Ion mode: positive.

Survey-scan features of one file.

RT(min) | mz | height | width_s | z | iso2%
0.72 | 110.266 | 4.1e1 | 3 | - | -
0.72 | 867.858 | 3.6e1 | 4 | - | -
0.72 | 484.852 | 3.1e1 | 4 | - | -
0.72 | 153.040 | 2.8e1 | 4 | - | -
0.72 | 826.821 | 2.1e1 | 3 | - | -
0.73 | 610.895 | 1.0e2 | 2 | - | -
0.73 | 555.859 | 9.1e1 | 4 | - | -
0.73 | 754.865 | 8.5e1 | 3 | - | -
0.73 | 100.026 | 8.5e1 | 5 | - | -
0.73 | 451.907 | 7.0e1 | 4 | - | -
0.73 | 785.838 | 6.3e1 | 4 | - | -
0.73 | 897.812 | 3.1e1 | 4 | - | -
0.73 | 265.934 | 2.4e1 | 4 | - | -
0.79 | 1372.306 | 5.5e1 | 3 | - | -
0.85 | 252.980 | 9.7e1 | 2 | - | -
0.85 | 221.033 | 3.8e1 | 3 | - | -
0.90 | 295.069 | 9.7e1 | 3 | - | -
0.91 | 1408.416 | 8.3e1 | 3 | - | -
0.92 | 441.108 | 1.2e2 | 3 | - | -
0.92 | 136.064 | 9.8e1 | 3 | - | -
0.92 | 146.097 | 7.7e1 | 2 | - | -
0.93 | 175.121 | 3.8e1 | 3 | - | -
0.93 | 106.055 | 2.9e1 | 6 | - | -
0.94 | 461.205 | 1.1e2 | 3 | - | -
0.96 | 861.121 | 5.0e1 | 3 | - | -
0.96 | 362.993 | 2.8e1 | 4 | - | -
0.96 | 244.999 | 7.7e1 | 4 | - | -
0.96 | 227.020 | 7.0e1 | 3 | - | -
0.96 | 524.204 | 2.9e1 | 5 | - | -
0.96 | 482.033 | 2.0e1 | 4 | - | -
0.97 | 182.089 | 5.1e1 | 2 | - | -
0.98 | 679.028 | 2.2e1 | 6 | - | -
0.99 | 490.198 | 1.9e1 | 3 | - | -
1.00 | 219.030 | 4.4e1 | 5 | - | -
1.00 | 106.052 | 1.5e1 | 4 | - | -
1.01 | 174.899 | 7.0e1 | 6 | - | -
1.01 | 210.948 | 3.7e1 | 5 | - | -
1.01 | 400.949 | 1.6e1 | 4 | - | -
1.01 | 382.306 | 1.5e1 | 5 | - | -
1.04 | 265.015 | 4.8e1 | 3 | - | -
